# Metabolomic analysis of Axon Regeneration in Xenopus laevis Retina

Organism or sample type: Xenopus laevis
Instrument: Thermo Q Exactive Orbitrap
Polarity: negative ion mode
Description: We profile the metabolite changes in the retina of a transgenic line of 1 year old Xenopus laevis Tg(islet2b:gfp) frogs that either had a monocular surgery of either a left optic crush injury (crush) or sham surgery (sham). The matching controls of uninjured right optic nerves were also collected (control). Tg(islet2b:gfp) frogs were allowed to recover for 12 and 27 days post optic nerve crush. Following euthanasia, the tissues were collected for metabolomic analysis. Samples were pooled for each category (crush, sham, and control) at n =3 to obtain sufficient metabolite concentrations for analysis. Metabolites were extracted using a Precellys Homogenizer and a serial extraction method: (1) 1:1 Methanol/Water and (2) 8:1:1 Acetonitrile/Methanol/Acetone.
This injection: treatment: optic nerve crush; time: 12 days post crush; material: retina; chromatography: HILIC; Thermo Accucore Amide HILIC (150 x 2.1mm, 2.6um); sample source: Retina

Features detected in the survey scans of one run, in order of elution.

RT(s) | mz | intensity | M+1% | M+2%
501 | 248.960 | 1.5e4 | - | -
501 | 208.064 | 1.4e4 | 15 | 28
501 | 158.846 | 1.4e4 | - | -
501 | 172.867 | 1.4e4 | - | -
501 | 180.899 | 9.0e3 | - | -
501 | 128.958 | 8.3e3 | - | -
501 | 258.916 | 8.0e3 | - | -
501 | 136.862 | 7.9e3 | - | -
501 | 174.955 | 7.5e3 | - | -
501 | 170.943 | 7.2e3 | - | -
501 | 166.832 | 6.3e3 | - | -
501 | 316.948 | 6.1e3 | - | -
501 | 189.931 | 5.9e3 | - | -
501 | 204.944 | 4.9e3 | - | -
501 | 248.887 | 3.9e3 | - | -
501 | 136.861 | 3.4e3 | - | -
501 | 182.896 | 3.3e3 | - | -
501 | 384.935 | 3.3e3 | - | -
501 | 218.093 | 3.2e3 | - | -
501 | 113.988 | 2.9e3 | - | -
502 | 127.000 | 5.4e3 | - | -
502 | 238.931 | 5.1e3 | - | -
502 | 93.007 | 4.0e3 | - | -
510 | 164.835 | 2.5e4 | - | -
510 | 180.972 | 1.9e4 | - | -
510 | 132.867 | 1.2e4 | - | -
510 | 80.974 | 1.0e4 | - | -
510 | 180.899 | 6.8e3 | - | -
510 | 105.018 | 5.4e3 | - | -
510 | 82.971 | 4.5e3 | - | -
510 | 258.916 | 4.1e3 | - | -
512 | 204.944 | 3.3e3 | - | -
512 | 238.931 | 3.0e3 | - | -
515 | 180.972 | 2.5e4 | - | -
515 | 105.018 | 2.2e4 | - | -
515 | 102.956 | 1.9e4 | - | -
515 | 132.867 | 1.4e4 | - | -
515 | 92.006 | 1.3e4 | - | -
515 | 208.064 | 1.1e4 | - | -
515 | 82.953 | 8.5e3 | - | -
515 | 134.864 | 7.6e3 | - | -
515 | 104.953 | 7.0e3 | - | -
515 | 170.943 | 5.8e3 | - | -
515 | 92.927 | 5.0e3 | - | -
515 | 119.034 | 4.0e3 | - | -
515 | 218.093 | 3.7e3 | - | -
519 | 105.018 | 4.5e3 | - | -
522 | 82.971 | 9.7e3 | - | -
522 | 92.006 | 7.2e3 | - | -
522 | 82.953 | 4.9e3 | - | -
525 | 164.835 | 3.8e4 | - | -
525 | 180.972 | 2.0e4 | - | -
525 | 170.870 | 1.2e4 | - | -
525 | 190.928 | 1.2e4 | - | -
525 | 248.960 | 1.1e4 | - | -
525 | 208.064 | 1.0e4 | - | -
525 | 158.846 | 6.7e3 | - | -
525 | 172.867 | 6.5e3 | - | -
525 | 180.899 | 5.7e3 | - | -
525 | 316.948 | 5.0e3 | - | -
525 | 127.000 | 4.6e3 | - | -
525 | 166.832 | 4.4e3 | - | -
525 | 128.958 | 4.3e3 | - | -
525 | 258.916 | 4.0e3 | - | -
525 | 174.955 | 3.9e3 | - | -
525 | 204.944 | 3.4e3 | - | -
525 | 210.061 | 3.3e3 | - | -
525 | 235.083 | 2.7e3 | - | -
526 | 134.864 | 6.1e3 | - | -
526 | 136.862 | 3.7e3 | - | -
526 | 208.934 | 2.8e3 | - | -
535 | 80.974 | 4.4e4 | - | -
535 | 105.018 | 1.9e4 | - | -
535 | 82.971 | 1.5e4 | - | -
535 | 92.006 | 1.0e4 | - | -
535 | 82.953 | 8.5e3 | - | -
535 | 208.064 | 8.4e3 | - | -
535 | 92.927 | 6.1e3 | - | -
535 | 104.953 | 4.3e3 | - | -
535 | 208.934 | 3.2e3 | - | -
537 | 164.835 | 3.8e4 | - | -
537 | 132.867 | 1.5e4 | - | -
537 | 190.928 | 1.3e4 | - | -
537 | 170.870 | 1.2e4 | - | -
537 | 158.978 | 1.1e4 | - | -
537 | 172.867 | 8.5e3 | - | -
537 | 158.846 | 7.5e3 | - | -
537 | 134.865 | 7.0e3 | - | -
537 | 180.899 | 5.7e3 | - | -
537 | 170.943 | 4.8e3 | - | -
537 | 128.958 | 4.7e3 | - | -
537 | 238.932 | 4.2e3 | - | -
537 | 174.955 | 4.1e3 | - | -
537 | 258.916 | 3.4e3 | - | -
543 | 208.064 | 9.1e3 | - | -
543 | 208.934 | 3.3e3 | - | -
544 | 164.835 | 1.8e4 | - | -
544 | 158.978 | 7.9e3 | - | -
544 | 92.006 | 7.7e3 | - | -
544 | 170.870 | 7.3e3 | - | -
544 | 190.928 | 6.8e3 | - | -
544 | 119.034 | 6.8e3 | - | -
544 | 134.864 | 5.5e3 | - | -
544 | 170.943 | 4.5e3 | - | -
544 | 238.932 | 3.5e3 | - | -
544 | 194.988 | 2.9e3 | - | -
550 | 160.841 | 3.2e4 | - | -
553 | 119.034 | 7.9e3 | - | -
553 | 158.978 | 5.5e3 | - | -
558 | 164.835 | 4.7e4 | - | -
558 | 180.972 | 2.2e4 | - | -
558 | 158.978 | 2.1e4 | - | -
558 | 190.928 | 1.5e4 | - | -
558 | 208.064 | 1.3e4 | - | -
558 | 226.966 | 5.8e3 | - | -
558 | 136.862 | 4.9e3 | - | -
559 | 80.974 | 2.3e4 | - | -
559 | 248.960 | 1.5e4 | - | -
559 | 102.956 | 9.0e3 | - | -
563 | 80.974 | 5.0e4 | - | -
563 | 82.971 | 1.6e4 | - | -
563 | 102.956 | 1.4e4 | - | -
563 | 92.006 | 1.2e4 | - | -
563 | 93.007 | 5.3e3 | - | -
563 | 92.927 | 4.0e3 | - | -
563 | 104.953 | 3.9e3 | - | -
563 | 218.093 | 3.0e3 | - | -
566 | 134.864 | 5.7e3 | - | -
569 | 204.944 | 1.1e4 | - | -
569 | 194.988 | 4.0e3 | - | -
569 | 113.988 | 3.9e3 | - | -
569 | 182.896 | 3.0e3 | - | -
569 | 240.982 | 3.0e3 | - | -
571 | 164.835 | 6.0e4 | - | -
571 | 172.087 | 3.5e4 | 10 | -
571 | 190.928 | 2.7e4 | - | -
571 | 132.867 | 2.7e4 | - | -
571 | 170.870 | 2.5e4 | - | -
571 | 172.867 | 1.8e4 | - | -
571 | 180.899 | 1.3e4 | - | -
571 | 127.000 | 1.1e4 | - | -
571 | 174.955 | 1.1e4 | - | -
571 | 128.958 | 1.1e4 | - | -
571 | 119.034 | 8.9e3 | - | -
571 | 172.993 | 8.7e3 | - | -
571 | 258.916 | 8.5e3 | - | -
571 | 226.966 | 7.5e3 | - | -
571 | 170.943 | 7.0e3 | - | -
571 | 146.938 | 5.3e3 | - | -
571 | 208.934 | 4.3e3 | - | -
571 | 210.061 | 4.2e3 | - | -
571 | 238.932 | 4.2e3 | - | -
571 | 242.943 | 3.5e3 | - | -
571 | 330.964 | 3.2e3 | - | -
575 | 82.971 | 1.1e4 | - | -
575 | 92.006 | 9.0e3 | - | -
575 | 93.007 | 4.1e3 | - | -
576 | 164.835 | 3.1e4 | - | -
576 | 180.972 | 2.4e4 | - | -
576 | 119.034 | 9.5e3 | - | -
576 | 172.867 | 9.1e3 | - | -
576 | 134.864 | 8.1e3 | - | -
576 | 204.944 | 7.5e3 | - | -
576 | 128.958 | 7.2e3 | - | -
576 | 134.865 | 5.8e3 | - | -
576 | 262.976 | 3.5e3 | - | -
576 | 129.975 | 3.0e3 | - | -
576 | 421.227 | 2.9e3 | - | -
582 | 164.835 | 4.4e4 | - | -
582 | 180.972 | 2.3e4 | - | -
582 | 172.087 | 2.2e4 | - | -
582 | 132.867 | 2.0e4 | - | -
582 | 170.870 | 1.4e4 | - | -
582 | 158.978 | 1.3e4 | 12 | 15
582 | 248.960 | 1.3e4 | - | -
582 | 172.867 | 1.0e4 | - | -
582 | 208.064 | 9.6e3 | - | -
582 | 174.955 | 8.8e3 | - | -
582 | 204.944 | 8.2e3 | - | -
582 | 127.000 | 7.7e3 | - | -
582 | 180.899 | 7.7e3 | - | -
582 | 158.846 | 7.2e3 | - | -
582 | 128.958 | 7.1e3 | - | -
582 | 258.916 | 4.5e3 | - | -
582 | 170.943 | 4.5e3 | - | -
582 | 316.948 | 4.1e3 | - | -
582 | 188.971 | 4.1e3 | - | -
582 | 166.832 | 3.8e3 | - | -
582 | 194.988 | 3.5e3 | - | -
582 | 189.931 | 3.4e3 | - | -
582 | 210.061 | 3.3e3 | - | -
582 | 140.985 | 3.2e3 | - | -
582 | 184.886 | 3.1e3 | - | -
582 | 194.915 | 2.9e3 | - | -
582 | 235.083 | 2.9e3 | - | -
582 | 384.936 | 2.8e3 | - | -
583 | 105.018 | 2.6e4 | - | -
583 | 102.956 | 1.0e4 | - | -
583 | 208.934 | 4.1e3 | - | -
583 | 104.953 | 3.3e3 | - | -
591 | 132.867 | 1.1e4 | - | -
595 | 82.971 | 6.1e3 | - | -
596 | 80.974 | 3.8e4 | - | -
596 | 172.087 | 2.5e4 | - | -
596 | 190.928 | 1.3e4 | - | -
596 | 92.006 | 1.1e4 | - | -
596 | 208.064 | 1.1e4 | - | -
596 | 102.956 | 1.1e4 | - | -
596 | 128.958 | 5.8e3 | - | -
596 | 93.007 | 5.4e3 | - | -
596 | 134.864 | 5.4e3 | - | -
596 | 104.953 | 3.7e3 | - | -
596 | 158.990 | 2.9e3 | - | -
602 | 105.018 | 3.5e4 | - | -
602 | 180.972 | 2.2e4 | - | -
602 | 119.034 | 1.6e4 | - | -
602 | 174.955 | 1.2e4 | - | -
602 | 127.000 | 8.0e3 | - | -
602 | 172.993 | 4.4e3 | - | -
602 | 136.862 | 3.4e3 | - | -
606 | 174.955 | 2.2e4 | - | -
606 | 132.867 | 1.9e4 | - | -
606 | 190.928 | 1.6e4 | - | -
606 | 119.034 | 1.3e4 | - | -
606 | 134.864 | 1.3e4 | - | -
606 | 127.000 | 1.0e4 | - | -
606 | 158.978 | 9.7e3 | - | -
606 | 188.971 | 8.6e3 | - | -
606 | 128.959 | 7.2e3 | - | -
606 | 316.948 | 4.7e3 | - | -
606 | 421.227 | 4.4e3 | - | -
606 | 272.932 | 3.1e3 | - | -
606 | 248.887 | 2.8e3 | - | -
607 | 80.974 | 3.5e4 | - | -
607 | 105.018 | 2.6e4 | - | -
611 | 164.835 | 3.4e4 | - | -
611 | 174.955 | 2.9e4 | - | -
611 | 172.087 | 2.7e4 | 12 | -
611 | 180.972 | 2.3e4 | - | -
611 | 132.867 | 2.1e4 | - | -
611 | 190.928 | 2.1e4 | - | -
611 | 127.000 | 1.6e4 | - | -
611 | 170.870 | 1.5e4 | - | -
611 | 248.960 | 1.3e4 | - | -
611 | 172.867 | 1.2e4 | - | -
611 | 204.944 | 1.2e4 | - | -
611 | 208.064 | 1.1e4 | 14 | 40
611 | 188.971 | 1.0e4 | - | -
611 | 158.978 | 8.7e3 | 9 | -
611 | 158.846 | 7.4e3 | - | -
611 | 180.899 | 7.3e3 | - | -
611 | 164.926 | 6.5e3 | - | -
611 | 136.862 | 6.4e3 | - | -
611 | 184.886 | 6.4e3 | - | -
611 | 242.943 | 6.2e3 | - | -
611 | 258.916 | 5.5e3 | - | -
611 | 170.943 | 4.7e3 | - | -
611 | 421.227 | 4.5e3 | - | -
611 | 189.931 | 4.3e3 | - | -
611 | 140.985 | 4.3e3 | - | -
611 | 208.934 | 4.2e3 | - | -
611 | 262.976 | 4.2e3 | - | -
611 | 194.988 | 4.2e3 | - | -
611 | 330.964 | 3.9e3 | - | -
611 | 186.883 | 3.1e3 | - | -
611 | 194.915 | 3.1e3 | - | -
611 | 146.938 | 3.0e3 | - | -
611 | 384.936 | 3.0e3 | - | -
612 | 105.018 | 5.3e4 | - | -
612 | 80.974 | 4.3e4 | - | -
615 | 160.841 | 6.3e4 | - | -
615 | 134.864 | 1.0e4 | - | -
615 | 91.001 | 3.4e3 | - | -
623 | 162.838 | 2.2e4 | - | -
623 | 102.956 | 5.4e3 | - | -
625 | 160.841 | 5.9e4 | - | -
625 | 174.955 | 2.4e4 | - | -
625 | 164.835 | 1.6e4 | - | -
625 | 132.867 | 1.4e4 | - | -
625 | 190.928 | 1.4e4 | - | -
625 | 188.971 | 1.1e4 | - | -
625 | 127.000 | 9.9e3 | - | -
625 | 134.865 | 7.3e3 | - | -
625 | 242.943 | 6.4e3 | - | -
625 | 128.958 | 5.2e3 | - | -
630 | 160.841 | 3.9e4 | - | -
630 | 80.974 | 3.8e4 | - | -
630 | 174.955 | 2.1e4 | - | -
630 | 119.034 | 1.6e4 | - | -
630 | 82.971 | 1.5e4 | - | -
630 | 127.000 | 8.9e3 | - | -
630 | 242.943 | 6.3e3 | - | -
630 | 82.953 | 5.1e3 | - | -
630 | 218.093 | 4.9e3 | - | -
630 | 94.989 | 3.8e3 | - | -
630 | 158.990 | 3.1e3 | - | -
634 | 174.955 | 3.4e4 | - | -
634 | 105.018 | 2.9e4 | - | -
634 | 190.928 | 2.0e4 | - | -
634 | 180.972 | 2.0e4 | - | -
634 | 188.971 | 1.6e4 | - | -
634 | 132.867 | 1.6e4 | - | -
634 | 127.000 | 1.3e4 | - | -
634 | 119.034 | 1.2e4 | - | -
634 | 204.944 | 1.1e4 | - | -
634 | 82.971 | 1.0e4 | - | -
634 | 242.943 | 7.0e3 | - | -
634 | 128.958 | 6.4e3 | - | -
634 | 136.862 | 4.1e3 | - | -
634 | 262.976 | 3.7e3 | - | -
639 | 80.974 | 1.9e4 | - | -
640 | 174.955 | 4.7e4 | - | -
640 | 164.835 | 4.0e4 | - | -
640 | 172.087 | 2.9e4 | 13 | -
640 | 190.928 | 2.4e4 | - | -
640 | 132.867 | 2.3e4 | - | -
640 | 188.971 | 2.0e4 | - | -
640 | 134.864 | 1.5e4 | - | -
640 | 204.944 | 1.5e4 | - | -
640 | 208.064 | 1.4e4 | - | -
640 | 127.000 | 1.1e4 | - | -
640 | 134.865 | 9.3e3 | - | -
640 | 164.926 | 9.2e3 | - | -
640 | 242.943 | 8.7e3 | - | -
640 | 248.960 | 7.7e3 | - | -
640 | 128.959 | 7.3e3 | - | -
640 | 158.978 | 5.5e3 | - | -
640 | 210.061 | 4.6e3 | - | -
640 | 186.883 | 4.3e3 | - | -
640 | 208.934 | 4.1e3 | - | -
640 | 140.985 | 4.0e3 | - | -
640 | 105.959 | 3.2e3 | - | -
642 | 105.018 | 2.8e4 | - | -
646 | 190.928 | 5.7e4 | - | -
646 | 174.955 | 3.9e4 | - | -
646 | 132.867 | 2.6e4 | - | -
646 | 188.971 | 1.8e4 | - | -
646 | 119.034 | 1.7e4 | - | -
646 | 208.064 | 1.3e4 | - | -
646 | 127.000 | 1.3e4 | - | -
646 | 421.227 | 1.1e4 | - | -
646 | 242.943 | 7.5e3 | - | -
646 | 136.862 | 7.5e3 | - | -
646 | 140.985 | 3.9e3 | - | -
653 | 105.018 | 6.5e4 | - | -
653 | 162.838 | 6.5e4 | - | -
653 | 160.841 | 6.3e4 | - | -
653 | 80.974 | 3.7e4 | - | -
653 | 172.087 | 1.6e4 | - | -
653 | 180.972 | 1.6e4 | - | -
653 | 174.955 | 1.4e4 | - | -
653 | 208.064 | 1.1e4 | - | -
653 | 188.971 | 8.0e3 | - | -
653 | 127.000 | 6.4e3 | - | -
653 | 180.899 | 5.6e3 | - | -
653 | 128.959 | 4.2e3 | - | -
654 | 158.978 | 2.8e3 | - | -
661 | 136.862 | 5.3e3 | - | -
664 | 132.867 | 4.1e4 | - | -
664 | 119.034 | 3.3e4 | - | -
664 | 127.000 | 2.2e4 | - | -
664 | 174.955 | 2.2e4 | - | -
664 | 180.972 | 2.1e4 | - | -
664 | 204.944 | 2.0e4 | - | -
664 | 188.971 | 1.6e4 | - | -
664 | 248.960 | 1.1e4 | - | -
664 | 180.899 | 1.1e4 | - | -
664 | 102.956 | 8.6e3 | - | -
664 | 92.006 | 8.3e3 | - | -
664 | 128.959 | 6.9e3 | - | -
664 | 262.976 | 6.7e3 | - | -
664 | 421.227 | 5.7e3 | - | -
664 | 194.988 | 5.3e3 | - | -
664 | 158.978 | 5.3e3 | - | -
664 | 256.959 | 4.8e3 | - | -
664 | 218.093 | 4.6e3 | - | -
664 | 242.943 | 4.5e3 | - | -
664 | 129.975 | 4.1e3 | - | -
664 | 210.061 | 4.1e3 | - | -
664 | 330.964 | 3.6e3 | - | -
664 | 173.091 | 3.6e3 | - | -
666 | 134.864 | 9.9e3 | - | -
670 | 164.835 | 3.8e4 | - | -
670 | 134.864 | 3.2e4 | - | -
670 | 174.955 | 2.6e4 | - | -
670 | 134.865 | 2.3e4 | - | -
670 | 170.870 | 2.2e4 | - | -
670 | 180.972 | 1.7e4 | - | -
670 | 105.018 | 1.6e4 | - | -
670 | 119.034 | 1.4e4 | - | -
670 | 127.000 | 1.3e4 | - | -
670 | 188.971 | 1.3e4 | - | -
670 | 248.961 | 8.5e3 | - | -
670 | 164.927 | 6.6e3 | - | -
670 | 189.931 | 5.2e3 | - | -
670 | 105.959 | 5.1e3 | - | -
670 | 194.988 | 3.4e3 | - | -
675 | 80.974 | 5.1e4 | - | -
675 | 164.835 | 2.2e4 | - | -
675 | 174.955 | 1.6e4 | - | -
